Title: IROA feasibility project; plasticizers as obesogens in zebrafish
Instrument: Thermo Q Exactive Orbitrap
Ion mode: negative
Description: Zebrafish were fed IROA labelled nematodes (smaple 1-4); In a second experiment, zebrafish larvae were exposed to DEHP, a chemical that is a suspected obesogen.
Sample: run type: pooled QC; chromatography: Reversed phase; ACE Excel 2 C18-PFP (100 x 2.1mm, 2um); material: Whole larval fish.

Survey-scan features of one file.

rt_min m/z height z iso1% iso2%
8.54 208.062 7.1e4 - - -
8.55 181.014 7.2e4 - - -
8.55 89.024 1.5e5 - - -
8.56 107.050 2.6e5 1 7 -
8.56 172.842 1.4e5 - - -
8.56 325.021 1.3e5 1 15 -
8.56 209.059 1.8e5 1 7 35
8.56 413.117 9.2e4 1 15 -
8.57 111.081 3.9e5 1 8 -
8.57 391.135 3.3e5 1 18 -
8.57 385.119 3.2e5 1 19 -
8.57 407.099 1.8e5 1 18 -
8.57 231.041 1.5e5 1 7 39
8.57 271.059 1.0e5 - - -
8.57 129.092 6.9e4 - - -
8.57 273.006 6.6e4 - - -
8.57 241.070 8.2e4 - - -
8.57 263.050 3.1e5 - - -
8.57 92.007 1.0e5 - - -
8.57 136.052 6.6e4 - - -
8.58 215.092 1.9e5 1 11 -
8.58 92.025 6.5e4 - - -
8.59 192.018 6.4e4 - - -
8.60 197.082 3.9e5 1 10 -
8.61 92.007 7.9e4 - - -
8.61 164.957 6.3e4 - - -
8.61 317.123 6.3e4 1 16 -
8.62 285.096 4.4e5 1 12 2
8.62 175.960 8.2e4 - - -
8.62 247.082 7.8e4 1 14 -
8.62 347.065 7.7e4 1 18 -
8.62 151.039 7.3e4 - - -
8.65 209.045 3.8e5 1 11 -
8.65 207.011 4.0e5 1 12 4
8.66 231.124 3.3e5 1 12 -
8.66 164.927 1.7e5 - - -
8.66 242.943 2.4e5 - - -
8.66 88.003 1.0e5 - - -
8.66 277.155 6.3e4 1 15 -
8.67 192.067 2.4e5 1 13 -
8.67 248.960 8.3e4 - - -
8.68 310.930 6.3e4 - - -
8.69 242.997 7.4e4 1 11 -
8.69 247.073 2.9e5 2 27 -
8.69 280.069 1.7e5 2 23 -
8.69 261.007 8.1e4 1 10 -
8.70 228.034 1.3e5 1 10 6
8.70 245.012 8.2e4 - - -
8.70 449.169 7.6e4 1 22 -
8.70 227.090 7.5e4 1 9 -
8.70 241.109 6.8e4 1 14 -
8.71 231.052 2.7e5 2 23 -
8.71 194.082 6.8e4 1 4 -
8.71 145.087 6.9e4 - - -
8.72 361.224 1.5e5 1 21 -
8.72 280.097 7.0e4 2 33 -
8.73 259.119 2.5e5 1 12 -
8.73 190.051 1.6e5 1 19 -
8.73 172.041 1.3e5 1 12 -
8.73 267.084 8.8e4 1 13 -
8.73 200.084 8.6e4 - - -
8.74 275.150 2.5e5 1 14 -
8.74 233.043 1.6e5 1 10 -
8.75 171.066 4.9e5 1 10 -
8.75 182.989 1.7e5 - - -
8.75 281.013 7.2e4 - - -
8.76 233.067 4.0e5 2 25 -
8.76 255.123 1.5e5 1 17 -
8.76 229.107 1.1e5 - - -
8.76 415.054 9.9e4 - - -
8.76 243.123 6.5e4 - - -
8.76 92.007 8.9e4 - - -
8.76 247.082 8.1e4 - - -
8.77 275.067 4.1e5 1 13 33
8.77 519.177 2.1e5 1 23 -
8.77 71.049 1.7e5 - - -
8.77 397.149 1.4e5 - - -
8.77 103.076 1.0e5 - - -
8.77 315.084 9.4e4 - - -
8.77 175.025 8.7e4 - - -
8.77 353.082 3.4e5 - - -
8.77 525.192 2.0e5 - - -
8.77 263.113 1.1e5 - - -
8.77 697.300 9.0e4 1 54 -
8.77 691.285 8.9e4 1 18 -
8.77 216.770 1.5e5 - - -
8.77 302.086 7.8e4 - - -
8.77 317.032 6.3e4 - - -
8.78 216.780 7.9e4 - - -
8.78 217.441 1.5e5 - - -
8.78 274.070 7.8e4 - - -
8.78 187.097 8.3e4 - - -
8.79 230.061 1.4e5 2 25 -
8.79 231.051 7.8e4 2 23 -
8.79 264.087 6.2e4 - - -
8.80 285.133 7.8e4 1 19 -
8.82 317.115 4.0e5 1 18 3
8.83 396.039 6.6e4 1 16 -
8.83 239.090 7.3e4 1 9 -
8.84 260.009 1.1e5 2 24 -
8.84 323.074 2.0e5 1 16 -
8.84 277.070 1.3e5 1 12 -
8.84 339.038 6.9e4 1 16 -
8.85 144.012 2.3e5 1 7 5
8.86 233.067 1.7e5 2 18 -
8.86 88.003 7.3e4 - - -
8.86 175.025 6.7e4 - - -
8.87 201.077 1.1e5 1 9 -
8.88 273.008 9.4e4 1 10 -
8.88 232.060 4.4e5 2 23 -
8.88 243.033 1.0e5 1 12 -
8.88 200.129 9.5e4 1 15 -
8.88 195.066 1.5e5 1 15 -
8.88 201.114 1.3e5 1 11 -
8.89 397.150 2.7e5 1 21 5
8.89 267.017 1.9e5 2 23 -
8.89 212.003 1.7e5 1 8 4
8.89 453.086 7.3e4 1 27 -
8.89 273.044 6.8e4 1 10 -
8.89 231.123 6.4e4 1 12 -
8.90 242.943 2.5e5 - - -
8.90 261.135 1.7e5 1 14 -
8.90 236.093 4.3e5 1 14 1
8.90 269.139 1.2e5 1 21 -
8.91 180.973 1.6e5 - - -
8.91 104.954 6.4e4 - - -
8.91 175.097 6.3e4 - - -
8.91 257.139 1.4e5 1 16 -
8.91 190.928 1.2e5 - - -
8.92 280.993 2.8e5 1 13 91
8.92 214.145 7.3e4 - - -
8.92 292.049 1.0e5 2 32 -
8.92 146.939 9.9e4 - - -
8.92 199.025 8.7e4 2 22 -
8.93 289.041 2.2e5 2 29 -
8.93 164.927 1.7e5 - - -
8.93 449.132 1.5e5 1 24 11
8.93 96.959 1.3e5 - - -
8.93 259.053 1.1e5 2 30 -
8.93 253.041 1.0e5 2 23 -
8.93 471.114 8.6e4 1 20 -
8.93 317.161 7.4e4 1 14 -
8.94 387.185 8.2e4 1 20 -
8.94 153.092 3.4e5 1 9 -
8.94 615.105 9.5e4 1 29 13
8.94 217.144 6.6e4 - - -
8.95 283.028 1.5e5 - - -
8.95 171.103 2.6e5 1 11 -
8.95 233.043 2.3e5 1 10 -
8.95 211.061 2.3e5 1 11 -
8.95 262.034 9.4e4 1 18 -
8.95 150.056 7.2e4 - - -
8.96 287.611 1.3e5 2 35 -
8.96 112.989 6.3e4 - - -
8.97 257.012 1.8e5 1 13 -
8.97 201.023 6.4e4 1 10 -
8.97 199.097 1.8e5 1 11 -
8.97 207.064 1.3e5 1 9 -
8.98 189.113 1.6e5 1 11 -
8.98 141.092 9.2e4 - - -
8.98 371.106 8.6e4 1 19 -
8.99 159.102 9.9e4 1 9 -
8.99 267.121 6.2e4 1 9 -
9.00 629.115 6.2e4 1 30 -
9.00 248.960 9.1e4 - - -
9.01 229.107 2.0e5 1 13 2
9.01 259.064 1.1e5 2 22 -
9.01 158.979 9.9e4 - - -
9.01 231.124 7.7e4 1 14 -
9.02 226.066 2.4e5 2 26 -
9.02 200.129 6.9e4 1 12 -
9.03 325.143 2.1e5 1 15 34
9.03 361.224 2.1e5 1 21 -
9.03 419.123 1.3e5 1 18 -
9.03 347.123 1.3e5 1 13 30
9.03 171.067 1.3e5 1 8 -
9.03 425.140 1.2e5 1 19 -
9.03 601.321 6.5e4 1 30 -
9.03 269.139 1.3e5 1 24 -
9.03 273.134 7.6e4 1 15 -
9.04 141.092 1.7e5 1 9 -
9.04 207.064 1.3e5 1 9 -
9.04 405.178 1.1e5 1 17 -
9.04 264.124 1.4e5 1 13 -
9.04 211.007 6.8e4 - - -
9.05 203.129 6.6e4 - - -
9.06 232.994 4.8e5 1 9 8
9.06 159.102 2.5e5 1 8 -
9.06 195.067 7.6e4 1 12 -
9.07 317.115 2.9e5 1 17 2
9.07 239.090 1.1e5 1 11 -
9.07 157.087 1.3e5 1 9 -
9.07 283.028 9.6e4 1 11 -
9.08 345.156 5.1e5 1 19 2
9.08 279.033 9.0e4 1 16 -
9.09 449.132 9.8e4 1 23 -
9.09 289.041 8.1e4 2 22 -
9.09 258.056 2.8e5 2 25 -
9.09 294.004 8.8e4 1 13 -
9.09 243.124 6.6e4 1 16 -
